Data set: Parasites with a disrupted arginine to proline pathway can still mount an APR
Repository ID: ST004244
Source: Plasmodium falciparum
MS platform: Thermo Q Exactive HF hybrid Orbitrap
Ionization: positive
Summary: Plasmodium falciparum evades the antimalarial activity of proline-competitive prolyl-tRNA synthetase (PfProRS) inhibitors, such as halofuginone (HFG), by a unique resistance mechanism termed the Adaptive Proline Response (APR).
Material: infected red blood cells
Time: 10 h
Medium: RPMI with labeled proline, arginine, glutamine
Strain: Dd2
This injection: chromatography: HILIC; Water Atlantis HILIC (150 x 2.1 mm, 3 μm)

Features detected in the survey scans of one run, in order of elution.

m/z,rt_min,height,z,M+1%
118.086,11.45,1.4e6,-,-
146.165,11.45,8.3e5,-,-
130.159,11.45,7.1e5,-,-
167.013,11.45,6.6e5,-,-
141.000,11.45,8.1e5,-,-
125.986,11.46,1.7e6,-,-
163.133,11.46,1.2e6,-,-
118.065,11.46,6.0e5,-,-
74.096,11.47,1.4e6,-,-
102.128,11.47,4.4e5,-,-
146.165,11.48,8.3e5,-,-
74.096,11.50,1.4e6,-,-
167.013,11.50,6.5e5,-,-
190.163,11.50,6.3e5,-,-
130.159,11.50,7.8e5,-,-
118.065,11.50,5.4e5,-,-
100.076,11.51,3.0e6,-,-
118.065,11.52,6.2e5,-,-
124.087,11.52,5.5e5,-,-
184.073,11.52,3.9e5,-,-
100.075,11.53,2.9e6,-,-
158.027,11.53,2.4e6,-,-
141.000,11.53,9.0e5,-,-
199.188,11.53,6.1e5,-,-
100.075,11.55,2.9e6,-,-
158.027,11.55,2.3e6,-,-
141.000,11.55,8.7e5,-,-
130.159,11.55,7.7e5,-,-
252.162,11.55,6.4e5,2,28
84.960,11.55,5.9e5,-,-
74.096,11.56,1.4e6,-,-
163.133,11.56,1.1e6,-,-
196.169,11.57,3.1e6,-,-
158.027,11.58,2.3e6,-,-
130.159,11.58,6.8e5,-,-
146.165,11.59,7.8e5,-,-
118.065,11.59,6.5e5,-,-
163.133,11.59,1.3e6,-,-
216.085,11.60,1.4e6,-,-
187.225,11.60,1.4e6,-,-
141.000,11.60,8.7e5,-,-
100.075,11.60,3.0e6,-,-
358.246,11.60,5.1e5,-,-
102.128,11.60,4.3e5,-,-
125.986,11.60,1.5e6,-,-
74.096,11.60,1.4e6,-,-
118.086,11.60,1.2e6,-,-
84.960,11.60,6.6e5,-,-
158.027,11.61,2.7e6,-,-
180.131,11.62,1.3e6,-,-
179.132,11.63,5.7e5,2,21
199.189,11.64,4.9e5,-,-
124.087,11.64,5.4e5,-,-
141.958,11.64,3.8e5,-,-
158.027,11.65,2.4e6,-,-
216.085,11.65,1.4e6,-,-
118.065,11.65,6.1e5,-,-
84.960,11.65,6.0e5,-,-
141.000,11.65,8.4e5,-,-
179.124,11.65,4.0e5,-,-
146.165,11.66,9.8e5,-,-
167.013,11.66,7.0e5,-,-
163.133,11.67,1.2e6,-,-
196.169,11.67,3.2e6,-,-
100.075,11.67,2.9e6,-,-
125.986,11.68,1.6e6,-,-
74.096,11.68,1.3e6,-,-
130.159,11.68,8.1e5,-,-
100.075,11.69,2.6e6,-,-
84.960,11.69,7.0e5,-,-
279.092,11.69,1.4e6,-,-
146.165,11.69,8.1e5,-,-
172.133,11.69,8.1e5,-,-
118.065,11.69,6.0e5,-,-
158.027,11.69,2.3e6,-,-
118.086,11.69,1.3e6,-,-
102.128,11.69,4.0e5,-,-
216.085,11.70,1.3e6,-,-
100.075,11.71,2.9e6,-,-
125.986,11.71,1.5e6,-,-
189.159,11.71,6.0e5,-,-
118.086,11.71,1.2e6,-,-
146.165,11.71,7.8e5,-,-
130.159,11.71,7.1e5,-,-
84.960,11.71,6.8e5,-,-
118.086,11.73,1.2e6,-,-
102.128,11.74,4.1e5,-,-
100.075,11.74,2.8e6,-,-
163.133,11.74,1.1e6,-,-
158.027,11.75,2.2e6,-,-
118.065,11.75,6.1e5,-,-
100.075,11.76,2.9e6,-,-
125.986,11.76,1.6e6,-,-
74.096,11.76,1.3e6,-,-
163.133,11.76,1.2e6,-,-
167.013,11.76,5.5e5,-,-
216.085,11.76,1.3e6,-,-
100.075,11.78,2.9e6,-,-
125.986,11.78,1.4e6,-,-
167.013,11.78,5.2e5,-,-
141.000,11.79,8.4e5,-,-
118.065,11.79,6.5e5,-,-
197.173,11.79,4.7e5,-,-
172.133,11.79,7.6e5,-,-
84.960,11.79,6.5e5,-,-
118.086,11.79,1.2e6,-,-
194.115,11.79,5.1e5,-,-
141.000,11.80,8.1e5,-,-
118.065,11.80,5.4e5,-,-
197.173,11.81,4.5e5,-,-
100.075,11.83,3.0e6,-,-
163.133,11.83,1.2e6,-,-
130.159,11.83,7.9e5,-,-
167.012,11.83,6.3e5,-,-
74.096,11.83,1.3e6,-,-
118.086,11.83,1.3e6,-,-
185.630,11.83,2.0e6,1,2
141.000,11.83,7.9e5,-,-
124.087,11.83,5.1e5,-,-
196.169,11.84,3.2e6,-,-
172.133,11.84,8.3e5,-,-
216.085,11.84,1.3e6,-,-
102.128,11.85,3.9e5,-,-
163.133,11.87,1.1e6,-,-
146.165,11.87,8.1e5,-,-
124.087,11.87,5.1e5,-,-
187.225,11.88,1.5e6,-,-
74.096,11.88,1.4e6,-,-
130.159,11.88,7.2e5,-,-
199.188,11.88,5.8e5,1,7
158.027,11.88,2.8e6,-,-
216.085,11.88,1.6e6,-,-
141.000,11.88,9.7e5,-,-
125.986,11.89,1.5e6,-,-
118.065,11.89,6.1e5,-,-
74.096,11.90,1.2e6,-,-
118.086,11.91,1.2e6,-,-
141.000,11.91,9.2e5,-,-
84.960,11.91,6.9e5,-,-
172.133,11.93,8.1e5,-,-
141.000,11.93,8.8e5,-,-
125.986,11.94,1.4e6,-,-
163.133,11.94,1.2e6,-,-
84.960,11.94,6.0e5,-,-
196.169,11.95,3.1e6,1,1
279.092,11.95,1.4e6,-,-
118.086,11.95,1.2e6,-,-
130.159,11.95,7.4e5,-,-
199.188,11.95,5.9e5,1,7
100.075,11.95,3.0e6,-,-
146.165,11.95,7.8e5,-,-
118.065,11.95,6.0e5,-,-
102.128,11.95,3.8e5,-,-
231.116,11.95,7.9e5,-,-
158.027,11.96,2.5e6,-,-
141.000,11.96,8.6e5,1,8
74.096,11.97,1.3e6,-,-
146.165,11.97,8.2e5,-,-
118.065,11.97,6.3e5,-,-
179.128,11.98,1.4e6,-,-
167.013,11.98,5.1e5,-,-
118.065,11.98,4.9e5,-,-
473.119,11.98,3.8e5,1,17
179.128,12.00,1.2e6,-,-
141.000,12.00,8.6e5,1,6
163.133,12.00,1.2e6,-,-
74.096,12.01,1.3e6,-,-
102.128,12.01,4.0e5,-,-
100.075,12.02,3.0e6,1,5
125.986,12.02,1.5e6,-,-
196.169,12.02,3.0e6,-,-
84.960,12.02,6.9e5,-,-
199.188,12.03,6.0e5,-,-
100.075,12.03,2.9e6,-,-
74.096,12.04,1.2e6,-,-
163.133,12.04,1.1e6,-,-
172.133,12.04,7.9e5,-,-
167.013,12.04,4.6e5,-,-
102.128,12.04,4.0e5,-,-
187.225,12.06,1.3e6,-,-
118.086,12.06,1.2e6,-,-
158.027,12.07,2.6e6,-,-
118.065,12.07,5.3e5,-,-
172.133,12.07,7.6e5,-,-
163.133,12.08,1.2e6,-,-
100.075,12.09,2.8e6,-,-
125.986,12.09,1.6e6,-,-
158.027,12.10,2.2e6,-,-
214.093,12.10,4.5e5,-,-
172.133,12.11,8.2e5,-,-
196.169,12.11,3.2e6,-,-
118.086,12.11,1.3e6,-,-
146.165,12.11,8.2e5,-,-
130.159,12.11,7.7e5,-,-
118.065,12.11,6.1e5,-,-
124.087,12.11,5.5e5,-,-
167.013,12.11,5.2e5,-,-
102.128,12.12,3.9e5,-,-
216.085,12.12,1.5e6,-,-
231.116,12.12,7.7e5,-,-
84.960,12.12,7.0e5,-,-
74.096,12.12,1.2e6,-,-
141.958,12.12,9.7e5,1,2
182.985,12.12,6.2e5,-,-
118.065,12.12,5.6e5,-,-
146.165,12.13,7.5e5,-,-
199.188,12.13,6.1e5,1,6
194.115,12.13,5.1e5,-,-
100.075,12.13,3.0e6,-,-
158.027,12.15,2.6e6,-,-
199.189,12.15,5.2e5,-,-
172.133,12.15,7.3e5,-,-
100.075,12.16,2.9e6,-,-
216.085,12.16,1.6e6,-,-
187.225,12.16,1.3e6,-,-
118.086,12.16,1.2e6,-,-
141.000,12.16,9.0e5,-,-
84.960,12.16,6.9e5,-,-
118.065,12.16,6.3e5,-,-
196.169,12.17,3.2e6,-,-
100.075,12.17,3.0e6,-,-
74.096,12.17,1.3e6,-,-
172.133,12.17,8.3e5,-,-
102.128,12.17,3.7e5,-,-
146.165,12.18,7.9e5,-,-
163.133,12.18,1.3e6,-,-
118.086,12.19,1.2e6,-,-
130.159,12.19,7.3e5,-,-
214.093,12.19,4.6e5,-,-
124.087,12.19,4.5e5,-,-
102.127,12.20,4.0e5,-,-
179.128,12.20,3.9e5,-,-
74.096,12.21,1.3e6,-,-
100.075,12.21,2.8e6,-,-
141.000,12.22,8.6e5,-,-
167.012,12.23,5.8e5,-,-
125.986,12.23,1.5e6,-,-
163.133,12.23,9.9e5,-,-
118.065,12.23,5.9e5,-,-
199.188,12.23,5.8e5,-,-
102.127,12.23,3.9e5,-,-
172.133,12.24,8.0e5,-,-
146.165,12.24,7.8e5,-,-
84.960,12.24,6.6e5,-,-
231.116,12.25,6.5e5,-,-
118.065,12.25,6.3e5,-,-
194.115,12.25,5.0e5,-,-
118.086,12.26,1.2e6,-,-
158.027,12.26,2.7e6,-,-
216.085,12.26,1.4e6,-,-
197.173,12.27,4.1e5,-,-
74.096,12.28,1.3e6,-,-
196.169,12.28,3.3e6,-,-
100.075,12.29,3.1e6,-,-
118.086,12.29,1.2e6,-,-
231.116,12.29,7.0e5,-,-
146.165,12.30,7.9e5,-,-
167.013,12.30,5.0e5,-,-
158.027,12.30,2.1e6,-,-
216.085,12.30,1.4e6,-,-
100.075,12.31,3.1e6,-,-
163.133,12.32,1.1e6,-,-
84.960,12.33,6.9e5,-,-
194.115,12.33,6.2e5,-,-
199.188,12.33,6.2e5,-,-
102.128,12.33,4.3e5,-,-
172.133,12.33,8.7e5,-,-
124.087,12.33,5.1e5,-,-
130.159,12.34,7.7e5,-,-
118.086,12.35,1.2e6,-,-
196.169,12.35,3.2e6,-,-
125.986,12.35,1.5e6,-,-
172.133,12.35,8.6e5,-,-
158.027,12.36,2.8e6,-,-
141.000,12.36,9.2e5,-,-
118.065,12.36,6.1e5,-,-
172.133,12.37,8.1e5,-,-
118.086,12.37,1.3e6,-,-
100.075,12.37,2.9e6,-,-
146.165,12.37,7.7e5,-,-
163.133,12.39,1.2e6,-,-
196.169,12.39,3.3e6,-,-
125.986,12.39,1.4e6,-,-
172.133,12.39,8.8e5,-,-
130.159,12.39,8.0e5,-,-
199.188,12.39,5.9e5,-,-
216.085,12.40,1.4e6,-,-
118.065,12.40,6.1e5,-,-
100.075,12.41,2.9e6,-,-
118.065,12.41,5.7e5,-,-
100.075,12.42,2.8e6,-,-
118.086,12.43,1.2e6,-,-
100.075,12.44,3.0e6,-,-
158.027,12.44,2.3e6,-,-
141.000,12.44,8.1e5,-,-
125.986,12.45,1.5e6,-,-
163.133,12.45,1.2e6,-,-
172.133,12.45,8.8e5,-,-
167.013,12.45,4.9e5,-,-
102.128,12.45,4.2e5,-,-
196.169,12.46,3.2e6,-,-
74.096,12.46,1.3e6,-,-
130.159,12.46,7.7e5,-,-
118.065,12.46,6.6e5,-,-
216.085,12.47,1.5e6,-,-
100.075,12.47,3.1e6,-,-
125.986,12.47,1.5e6,-,-
163.133,12.48,1.1e6,-,-
130.159,12.48,7.3e5,-,-
118.086,12.49,1.3e6,-,-
172.133,12.49,8.4e5,-,-
118.065,12.49,6.6e5,-,-
124.087,12.50,4.4e5,-,-
102.128,12.50,4.0e5,-,-
163.133,12.50,1.2e6,-,-
199.188,12.50,6.1e5,-,-
141.000,12.51,9.3e5,-,-
74.096,12.52,1.2e6,-,-
118.086,12.52,1.1e6,-,-
130.159,12.52,7.5e5,-,-
100.075,12.54,2.7e6,-,-
167.013,12.55,4.4e5,-,-
163.133,12.55,1.1e6,-,-
172.133,12.55,8.2e5,-,-
118.065,12.55,6.3e5,-,-
102.128,12.55,4.2e5,-,-
146.165,12.57,7.0e5,-,-
118.086,12.57,1.1e6,-,-
158.027,12.58,2.0e6,-,-
74.096,12.58,1.1e6,-,-
146.165,12.58,7.3e5,-,-
216.085,12.58,1.5e6,-,-
100.075,12.60,3.1e6,-,-
118.065,12.61,6.6e5,-,-
125.986,12.61,1.5e6,-,-
118.086,12.61,1.2e6,-,-
172.133,12.61,7.9e5,-,-
199.188,12.62,5.7e5,-,-
84.960,12.62,6.8e5,-,-
100.075,12.63,2.9e6,1,6
158.027,12.63,2.6e6,-,-
196.169,12.64,3.2e6,-,-
125.986,12.64,1.4e6,-,-
216.085,12.64,1.5e6,-,-
84.960,12.64,6.8e5,-,-
100.075,12.65,3.1e6,-,-
172.133,12.65,8.0e5,-,-
102.128,12.65,4.0e5,-,-
100.075,12.66,3.0e6,-,-
158.027,12.66,2.7e6,-,-
187.225,12.66,1.4e6,-,-
163.133,12.66,1.2e6,-,-
141.958,12.66,4.4e5,-,-
196.169,12.67,3.3e6,1,12
167.013,12.67,5.0e5,-,-
124.087,12.67,4.6e5,-,-
197.173,12.67,4.6e5,1,6
100.075,12.69,2.8e6,-,-
118.086,12.69,1.2e6,-,-
74.096,12.69,1.2e6,-,-
172.133,12.69,9.2e5,-,-
130.159,12.69,8.2e5,-,-
146.165,12.69,8.0e5,-,-
125.986,12.69,1.6e6,-,-
279.092,12.71,1.6e6,-,-
118.065,12.71,6.7e5,-,-
100.075,12.72,3.0e6,-,-
146.165,12.73,7.4e5,-,-
100.075,12.73,2.9e6,-,-
158.027,12.74,2.6e6,-,-
100.075,12.75,3.0e6,-,-
146.165,12.76,8.2e5,-,-
167.013,12.76,5.1e5,-,-
172.133,12.77,8.3e5,-,-
196.169,12.77,3.0e6,1,14
118.086,12.77,1.2e6,-,-
141.958,12.77,4.8e5,-,-
199.189,12.78,5.0e5,1,9
125.986,12.79,1.5e6,-,-
167.013,12.79,4.7e5,-,-
163.133,12.79,1.3e6,-,-
158.027,12.80,3.0e6,-,-
100.075,12.80,2.9e6,1,6
216.085,12.80,1.6e6,-,-
196.169,12.83,3.2e6,-,-
172.133,12.83,8.9e5,-,-
146.165,12.83,7.4e5,-,-
199.188,12.83,6.5e5,-,-
102.128,12.83,4.1e5,-,-
100.075,12.83,3.0e6,-,-
141.000,12.83,9.6e5,-,-
118.065,12.83,6.5e5,-,-
141.958,12.83,5.0e5,1,5
146.165,12.86,6.9e5,-,-
163.133,12.86,1.1e6,-,-
199.188,12.86,5.9e5,1,6
118.065,12.86,6.1e5,-,-
167.013,12.86,4.8e5,-,-
197.173,12.86,4.1e5,-,-
141.000,12.88,9.6e5,-,-
